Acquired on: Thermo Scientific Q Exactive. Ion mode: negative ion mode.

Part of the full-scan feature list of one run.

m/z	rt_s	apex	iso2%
129.055	811	2.3e5	-
231.062	811	2.1e5	-
336.050	811	1.7e5	-
348.086	811	1.5e5	-
259.056	811	1.3e5	-
328.058	812	6.1e5	-
87.009	812	3.3e5	-
347.102	812	2.8e5	-
394.135	812	2.3e5	-
324.050	812	1.4e5	-
116.035	812	8.9e4	-
664.116	813	4.0e5	-
288.109	813	3.7e5	-
285.084	813	1.1e5	-
226.083	813	1.0e5	-
335.049	813	8.9e4	-
100.004	813	8.4e4	-
522.026	813	8.1e4	-
471.082	814	5.1e5	-
250.992	814	4.8e5	-
355.018	814	2.4e5	-
286.050	814	1.8e5	-
260.070	814	1.4e5	-
160.025	814	1.1e5	-
167.011	814	1.1e5	-
156.027	814	1.1e5	-
258.072	814	1.1e5	-
135.030	814	1.0e5	-
261.073	814	9.7e4	-
88.004	814	8.3e4	-
145.118	815	1.6e5	-
145.991	815	1.6e5	-
249.054	815	1.4e5	-
110.024	815	8.1e4	-
75.028	816	2.5e5	-
227.064	816	2.4e5	-
177.040	816	1.2e5	-
116.934	816	8.8e4	-
403.555	818	6.6e5	-
136.024	818	4.2e5	-
74.004	818	1.7e5	-
314.097	818	1.5e5	-
181.930	818	1.4e5	-
94.000	818	1.4e5	-
808.117	818	1.1e5	-
122.067	818	9.3e4	-
199.055	819	4.3e5	-
165.945	819	2.9e5	-
382.100	819	1.3e5	-
96.969	819	1.3e5	-
101.072	819	1.2e5	-
451.113	819	1.1e5	-
121.981	819	1.0e5	-
125.035	819	8.6e4	-
146.103	820	5.2e5	-
386.033	820	5.1e5	9
305.905	820	3.2e5	-
193.035	820	3.1e5	-
306.251	820	2.1e5	-
635.142	820	1.3e5	-
475.111	820	1.3e5	-
127.989	820	1.2e5	-
102.023	820	1.1e5	-
261.011	820	9.1e4	-
267.072	820	8.8e4	-
168.027	822	5.2e5	-
315.081	822	5.0e5	-
272.088	822	4.7e5	-
129.067	822	3.9e5	-
613.160	822	3.8e5	-
147.043	822	2.8e5	-
228.049	822	2.7e5	-
293.099	822	1.9e5	-
104.068	822	1.9e5	-
228.036	822	1.2e5	-
342.091	822	1.1e5	-
289.177	822	1.1e5	-
383.114	822	8.4e4	-
227.960	822	8.1e4	-
133.062	823	6.5e5	-
245.971	823	6.1e5	-
406.001	823	3.5e5	-
183.970	823	2.9e5	-
245.046	823	2.3e5	-
155.046	823	1.1e5	-
260.057	823	9.4e4	-
215.960	823	8.8e4	-
273.070	823	7.9e4	-
403.148	825	5.2e5	-
244.113	825	5.1e5	-
72.993	825	2.6e5	-
563.178	825	1.8e5	-
276.108	825	1.6e5	-
201.981	825	1.6e5	-
92.975	825	1.5e5	-
130.051	825	1.3e5	-
217.071	825	1.0e5	-
399.046	825	8.1e4	-
78.959	825	8.0e4	-
88.988	827	2.8e5	-
361.138	827	2.4e5	-
186.038	827	1.4e5	-
175.036	827	1.3e5	-
563.123	827	1.2e5	-
218.103	827	8.1e4	-
382.550	828	3.5e5	-
142.051	828	2.8e5	-
521.131	828	1.8e5	-
104.070	828	1.6e5	-
438.082	828	1.3e5	-
275.021	828	1.2e5	-
135.040	828	1.1e5	-
106.039	828	8.5e4	-
519.115	828	8.1e4	-
83.025	830	6.8e5	-
279.034	830	2.2e5	-
112.937	830	2.2e5	-
336.050	830	1.7e5	-
187.109	830	1.7e5	-
536.142	830	1.1e5	-
273.038	830	8.9e4	-
115.920	832	7.4e5	-
232.939	832	5.8e5	-
353.077	832	4.6e5	-
135.894	832	3.7e5	-
418.005	832	2.9e5	-
235.991	832	2.5e5	-
191.019	832	2.1e5	-
231.955	832	1.9e5	-
203.067	832	1.9e5	-
314.965	832	1.6e5	-
403.985	832	1.5e5	-
137.891	832	1.4e5	-
258.038	832	1.2e5	-
287.052	832	1.1e5	-
143.976	832	1.1e5	-
100.933	832	1.1e5	-
343.069	832	1.1e5	-
421.012	832	9.8e4	-
317.099	832	9.4e4	-
192.911	832	7.9e4	-
94.980	833	7.2e5	-
236.952	833	6.9e5	-
404.043	833	6.2e5	-
419.054	833	4.3e5	-
555.977	833	3.7e5	36
325.034	833	2.8e5	-
609.083	833	2.2e5	-
195.905	833	2.2e5	-
247.093	833	2.1e5	-
265.939	833	1.7e5	-
320.055	833	1.6e5	-
132.900	833	1.5e5	-
305.543	833	1.3e5	-
218.942	833	1.3e5	-
611.090	833	1.1e5	-
390.055	833	1.0e5	-
203.056	833	9.3e4	-
237.952	833	9.1e4	-
116.921	833	8.6e4	-
337.034	833	8.4e4	-
216.909	833	8.3e4	-
215.936	833	8.0e4	-
302.533	835	2.3e5	-
114.019	835	1.1e5	-
644.029	837	1.5e5	-
566.122	837	1.4e5	-
343.091	837	9.0e4	-
410.563	837	8.6e4	-
96.930	839	6.6e5	-
71.013	839	4.5e5	-
613.139	839	2.7e5	-
189.051	839	2.0e5	-
178.963	839	1.4e5	-
342.070	839	9.9e4	-
650.049	839	9.6e4	-
535.036	839	9.5e4	-
308.795	840	6.9e5	-
134.916	840	6.5e5	-
97.959	840	6.1e5	-
270.839	840	5.5e5	-
157.050	840	3.9e5	-
155.065	840	3.4e5	-
359.043	840	3.1e5	-
79.957	840	2.3e5	-
239.958	840	2.1e5	-
234.880	840	1.6e5	-
441.997	840	1.4e5	-
216.919	840	1.2e5	-
267.953	840	9.7e4	-
253.974	840	8.1e4	-
292.914	842	6.7e5	-
428.846	842	4.8e5	-
78.959	842	4.1e5	-
196.935	842	2.2e5	-
406.772	842	2.2e5	-
234.891	842	2.0e5	-
386.836	842	1.7e5	-
288.859	842	1.5e5	-
274.177	842	1.5e5	-
